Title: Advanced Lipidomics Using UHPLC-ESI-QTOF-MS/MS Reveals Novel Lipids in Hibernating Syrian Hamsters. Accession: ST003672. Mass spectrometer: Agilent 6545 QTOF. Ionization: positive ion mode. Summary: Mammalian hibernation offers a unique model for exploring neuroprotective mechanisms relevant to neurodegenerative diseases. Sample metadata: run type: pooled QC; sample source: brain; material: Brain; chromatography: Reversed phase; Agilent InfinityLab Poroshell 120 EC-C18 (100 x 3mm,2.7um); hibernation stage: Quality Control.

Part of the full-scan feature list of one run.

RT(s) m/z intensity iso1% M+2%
661 844.654 1.6e3 - -
662 822.600 1.2e3 - -
662 828.548 9.3e2 - -
662 196.181 8.2e2 - -
663 808.581 1.2e3 - -
663 327.202 1.1e3 - -
663 851.593 8.9e2 - -
663 383.269 8.6e2 - -
664 679.469 4.0e3 50 24
664 641.514 1.2e3 56 -
664 563.465 1.1e3 56 -
664 1478.091 8.8e2 78 -
665 858.669 4.8e3 45 -
665 792.589 4.0e3 56 -
665 401.348 1.3e3 - -
665 1556.135 1.3e3 76 -
665 840.699 1.1e3 - -
665 608.609 1.0e3 - -
665 515.348 9.2e2 - -
666 852.658 2.7e3 64 -
666 786.680 1.8e3 55 -
666 846.642 8.1e2 - -
667 784.562 2.5e3 45 -
667 850.590 1.9e3 - -
667 816.528 1.5e3 53 -
667 864.527 1.3e3 53 -
667 1524.169 9.2e2 91 -
667 809.611 8.8e2 - -
667 1448.139 8.3e2 - -
667 416.277 8.0e2 - -
667 853.566 7.9e2 - -
668 834.678 6.9e3 55 -
668 732.553 4.3e3 53 -
668 936.617 3.4e3 45 15
668 892.653 3.3e3 50 -
668 862.631 3.1e3 58 -
668 904.540 2.6e3 56 -
668 343.296 2.2e3 - -
668 461.286 1.7e3 - -
668 920.685 1.6e3 62 -
668 1010.484 1.3e3 59 -
668 885.671 1.1e3 67 -
668 934.454 1.1e3 - -
668 1524.072 9.2e2 - -
668 1502.088 9.1e2 79 -
668 1482.115 8.6e2 - -
668 1546.053 8.4e2 81 -
669 828.510 2.7e3 49 -
669 164.128 1.6e3 - -
669 388.317 1.2e3 - -
669 1404.077 1.1e3 81 -
669 558.430 9.4e2 - -
669 740.498 9.0e2 - -
670 457.321 5.4e3 - -
670 790.608 1.8e3 56 -
670 788.496 1.2e3 - -
670 826.686 1.1e3 - -
670 831.484 1.0e3 - -
670 521.453 8.9e2 - -
670 608.385 8.5e2 - -
670 445.306 8.1e2 - -
670 309.227 7.8e2 - -
671 409.321 7.8e3 32 -
671 882.669 3.1e3 67 26
671 756.578 2.3e3 - -
671 242.284 8.2e2 - -
671 864.569 7.7e2 - -
672 423.336 7.1e3 26 12
672 824.618 4.8e3 55 19
672 842.593 2.0e3 - -
672 445.381 1.2e3 - -
672 425.367 1.1e3 - -
673 876.614 3.7e3 56 -
673 592.566 2.5e3 45 -
673 396.308 2.2e3 - -
673 430.292 1.8e3 - -
673 912.682 1.6e3 49 -
673 920.534 1.4e3 - -
673 879.590 9.1e2 - -
673 1540.206 8.5e2 103 -
673 234.185 7.8e2 - -
674 443.305 7.5e3 - -
674 838.533 6.3e3 50 -
674 852.702 3.4e3 63 23
674 792.554 3.1e3 43 -
674 610.578 2.6e3 44 -
674 829.625 1.8e3 - -
674 458.324 1.7e3 - -
674 700.634 1.5e3 55 -
674 880.522 1.5e3 - -
674 740.557 1.3e3 - -
674 429.376 1.2e3 - -
674 892.607 1.2e3 - -
674 172.115 1.2e3 - -
674 443.344 1.1e3 - -
674 463.316 9.9e2 - -
674 171.156 9.8e2 - -
674 428.376 9.1e2 - -
675 437.352 3.4e3 - -
675 1566.229 3.0e3 106 51
675 860.615 2.5e3 73 -
675 764.570 1.4e3 - -
675 403.233 1.3e3 - -
675 793.624 1.2e3 - -
675 843.597 1.1e3 - -
675 936.529 9.3e2 - -
675 363.310 8.6e2 - -
675 1430.092 8.3e2 95 -
675 398.232 8.2e2 - -
675 389.397 7.8e2 - -
676 818.639 5.8e3 46 -
676 854.525 4.2e3 53 -
676 689.512 4.1e3 43 -
676 769.627 3.4e3 - -
676 758.569 2.6e3 55 -
676 812.521 1.4e3 - -
676 666.639 1.1e3 - -
676 960.469 1.1e3 - -
676 705.484 1.0e3 - -
676 952.523 9.6e2 - -
676 230.248 9.1e2 - -
676 421.361 9.0e2 - -
676 1474.157 8.8e2 83 -
676 713.569 8.4e2 - -
677 1592.247 6.4e3 102 48
677 902.629 2.8e3 63 -
677 1522.124 2.0e3 104 -
677 1522.056 1.7e3 118 -
677 1500.173 1.7e3 93 -
677 870.518 1.5e3 54 -
677 850.631 1.4e3 - -
677 741.598 1.3e3 - -
677 480.309 1.1e3 - -
677 1570.153 9.6e2 - -
677 741.562 7.9e2 - -
678 1618.263 7.2e3 119 59
678 636.592 5.5e3 51 -
678 618.581 4.8e3 38 -
678 1526.193 3.1e3 96 50
678 1548.174 2.8e3 79 88
678 1500.072 2.4e3 106 -
678 549.488 1.8e3 37 -
678 587.540 1.4e3 - -
678 824.696 1.3e3 - -
678 787.555 1.1e3 - -
678 456.286 1.0e3 - -
678 462.295 1.0e3 - -
678 1523.569 9.1e2 140 -
678 554.532 9.0e2 - -
678 714.581 8.8e2 - -
678 743.612 8.3e2 - -
679 1478.090 4.2e3 86 -
679 766.515 3.6e3 47 -
679 584.525 2.1e3 49 -
679 1572.172 1.8e3 77 -
679 1513.079 1.4e3 118 -
679 727.541 1.3e3 - -
679 1501.581 1.1e3 118 -
679 350.326 9.6e2 - -
680 1502.089 7.8e3 78 -
680 705.561 4.3e3 27 -
680 1524.071 4.0e3 108 105
680 790.513 3.2e3 49 -
680 1535.067 9.2e2 112 -
680 894.518 8.8e2 - -
680 465.388 8.5e2 - -
680 364.342 8.1e2 - -
681 782.571 3.9e3 54 -
681 613.477 2.5e3 - -
681 1546.057 2.1e3 111 -
681 530.529 2.1e3 - -
681 611.606 1.5e3 - -
681 739.692 1.3e3 - -
681 1570.057 8.0e2 - -
682 667.668 3.4e3 - -
682 725.677 3.0e3 48 -
682 711.661 2.8e3 51 -
682 692.666 1.4e3 - -
682 639.636 1.3e3 - -
682 713.673 1.2e3 - -
682 608.607 9.7e2 - -
682 112.112 9.6e2 - -
682 812.510 9.3e2 - -
682 701.594 8.3e2 - -
682 629.503 7.9e2 - -
682 681.650 7.9e2 - -
683 878.526 3.2e3 52 -
683 388.394 3.0e3 37 -
683 670.536 2.6e3 45 -
683 802.685 1.7e3 - -
683 605.455 1.5e3 - -
683 854.671 1.5e3 - -
683 744.632 1.3e3 - -
683 612.555 8.9e2 - -
683 695.700 8.7e2 - -
684 617.514 6.9e3 44 -
684 1205.038 6.5e3 86 33
684 599.503 4.8e3 45 -
684 313.274 4.4e3 - -
684 621.521 1.2e3 - -
684 834.642 8.2e2 - -
684 104.992 8.2e2 - -
684 608.384 7.8e2 - -
685 655.470 7.5e3 42 19
685 870.669 6.4e3 60 -
685 766.575 4.3e3 - -
685 817.690 3.9e3 44 -
685 834.600 2.4e3 60 -
685 1490.150 2.4e3 102 -
685 1514.148 2.4e3 97 -
685 803.587 1.0e3 - -
685 427.389 1.0e3 - -
685 450.341 8.6e2 - -
685 114.110 8.2e2 - -
686 842.542 3.6e3 45 36
686 783.101 3.0e3 - -
686 104.107 2.5e3 - -
686 822.539 2.3e3 67 -
686 596.574 1.3e3 - -
686 449.395 1.0e3 - -
686 241.004 8.6e2 - -
686 855.676 8.1e2 - -
687 869.560 6.3e3 44 17
687 1582.217 4.8e3 106 52
687 1546.173 2.7e3 79 -
687 732.586 2.3e3 - -
687 628.356 1.8e3 - -
687 809.642 1.7e3 - -
687 876.588 1.4e3 - -
687 948.588 1.4e3 - -
687 942.618 1.4e3 - -
687 930.542 1.3e3 - -
687 836.684 1.2e3 - -
687 891.582 1.1e3 - -
687 100.076 1.1e3 - -
687 537.395 9.2e2 - -
687 285.335 8.8e2 - -
687 812.545 8.6e2 - -
687 477.369 7.9e2 - -
687 830.589 7.9e2 - -
688 667.646 5.0e3 - -
688 609.593 2.1e3 46 -
688 831.595 1.1e3 75 -
688 890.583 1.1e3 - -
689 798.092 7.2e3 - -
689 1608.233 7.1e3 96 55
689 594.351 2.5e3 - -
689 1516.163 2.2e3 93 67
689 928.644 1.8e3 - -
689 796.109 1.2e3 - -
689 327.381 8.3e2 - -
690 864.644 7.3e3 - -
690 777.560 7.1e3 - -
690 1634.249 6.5e3 102 57
690 701.582 5.7e3 47 -
690 794.592 5.5e3 44 -
690 681.485 3.3e3 41 -
690 920.686 3.1e3 - -
690 1572.188 3.1e3 100 54
690 540.304 2.0e3 - -
690 1191.395 1.4e3 167 -
690 1626.230 1.3e3 98 68
690 866.653 1.3e3 - -
690 975.606 1.1e3 - -
690 923.702 1.1e3 - -
690 998.547 1.0e3 - -
691 1566.223 8.9e3 89 43
691 643.530 4.9e3 48 -
691 625.519 4.0e3 42 -
691 894.610 3.8e3 - -
691 792.554 3.7e3 47 -
691 339.290 2.4e3 - -
691 956.556 1.4e3 60 -
691 1538.147 8.8e2 93 -
692 828.691 4.2e3 59 -
692 1542.182 3.8e3 101 52
692 888.647 2.9e3 60 -
692 1564.159 1.8e3 99 -
692 1558.171 1.6e3 99 -
692 908.589 1.5e3 - -
692 742.536 1.3e3 - -
692 1581.168 9.7e2 - -
693 854.638 8.8e3 60 15
693 766.574 8.7e3 47 -
693 1204.402 7.7e3 143 -
693 1606.176 6.4e3 108 -
693 1592.237 5.6e3 100 50
693 1628.159 5.2e3 94 52
693 720.553 4.8e3 - -
693 862.700 3.1e3 55 -
693 800.109 2.7e3 81 -
693 1598.708 2.6e3 - -
693 1614.177 2.6e3 - -
693 974.603 2.0e3 - -
693 825.576 1.9e3 85 -
693 850.590 1.6e3 85 -
693 1219.378 1.6e3 160 -
694 568.335 7.2e3 32 -
694 614.548 4.9e3 54 -
694 610.540 4.6e3 44 -
694 615.488 2.0e3 - -
694 575.502 1.6e3 - -
694 905.694 1.3e3 - -
694 904.576 1.2e3 83 -
694 1632.194 9.9e2 - -
695 840.568 7.5e3 53 43
695 824.108 5.5e3 64 -
695 868.558 4.7e3 - -
695 1624.218 2.3e3 101 -
695 911.552 1.0e3 - -
695 991.601 9.3e2 - -
696 852.588 6.7e3 42 22
696 918.605 4.0e3 58 -
696 758.610 3.5e3 - -
696 1556.158 2.0e3 93 -
697 758.222 8.3e3 61 55
697 799.248 6.6e3 67 61
697 1534.176 4.6e3 102 47
697 676.634 4.4e3 54 -
697 612.590 1.8e3 - -
697 921.591 1.4e3 - -
697 1580.156 1.4e3 - -
697 876.644 9.0e2 - -
698 555.534 5.1e3 - -
698 738.540 4.8e3 - -
698 537.528 2.5e3 - -
698 819.639 2.4e3 - -
698 1560.191 2.1e3 - -
698 838.710 1.9e3 - -
698 605.549 1.6e3 - -
698 904.648 1.5e3 - -
698 333.335 1.2e3 - -
698 902.656 1.0e3 - -
699 636.557 5.4e3 45 -
699 598.577 2.3e3 - -
699 760.524 1.4e3 - -
699 313.274 1.2e3 - -
700 922.700 8.6e3 57 -
700 798.539 4.2e3 55 -
700 590.549 2.6e3 - -
700 898.553 1.7e3 - -
701 581.552 7.7e3 42 -
701 916.645 3.5e3 56 -
701 885.674 2.9e3 71 -
701 632.592 2.7e3 - -
701 437.352 2.4e3 - -
701 880.688 1.8e3 - -
701 392.288 1.5e3 - -
701 886.630 1.4e3 - -
701 725.603 1.3e3 - -
701 453.398 1.2e3 - -
701 150.113 1.1e3 - -
701 427.388 1.0e3 - -
702 702.650 8.1e3 45 -
702 395.305 6.7e3 24 -
702 409.321 6.5e3 26 -
702 764.570 6.2e3 - -
702 443.305 5.4e3 26 -
702 371.318 4.5e3 - -
702 457.320 3.7e3 34 -
702 449.338 3.5e3 - -
702 540.447 3.4e3 - -
702 563.542 3.0e3 - -
702 741.601 2.8e3 - -
702 787.553 2.4e3 - -
702 786.539 1.9e3 - -
702 641.544 1.8e3 - -
702 713.570 1.6e3 - -
702 377.330 1.6e3 - -
702 594.586 1.5e3 - -
702 445.381 1.5e3 - -
702 681.615 1.3e3 - -
702 312.363 1.2e3 - -
702 884.535 1.2e3 - -
702 479.405 1.2e3 - -
702 399.356 1.1e3 - -
703 423.337 4.9e3 33 -
703 429.289 4.8e3 23 -
703 512.415 4.4e3 37 -
703 149.023 3.3e3 - -
703 888.569 3.3e3 51 -
703 628.498 3.0e3 - -
703 385.379 2.2e3 - -
703 599.536 2.2e3 - -
703 557.447 1.9e3 - -
703 910.549 1.7e3 - -
703 415.274 1.7e3 - -
703 563.466 1.5e3 - -
703 585.478 1.4e3 - -
703 213.009 1.2e3 - -
703 725.642 1.1e3 - -
704 580.566 8.7e3 - -
704 791.602 8.6e3 - -
704 565.566 8.5e3 41 -
704 898.700 7.8e3 52 -
704 482.405 7.1e3 - -
704 602.548 6.7e3 - -
704 391.284 6.3e3 - -
704 562.556 5.0e3 - -
704 605.455 4.2e3 43 -
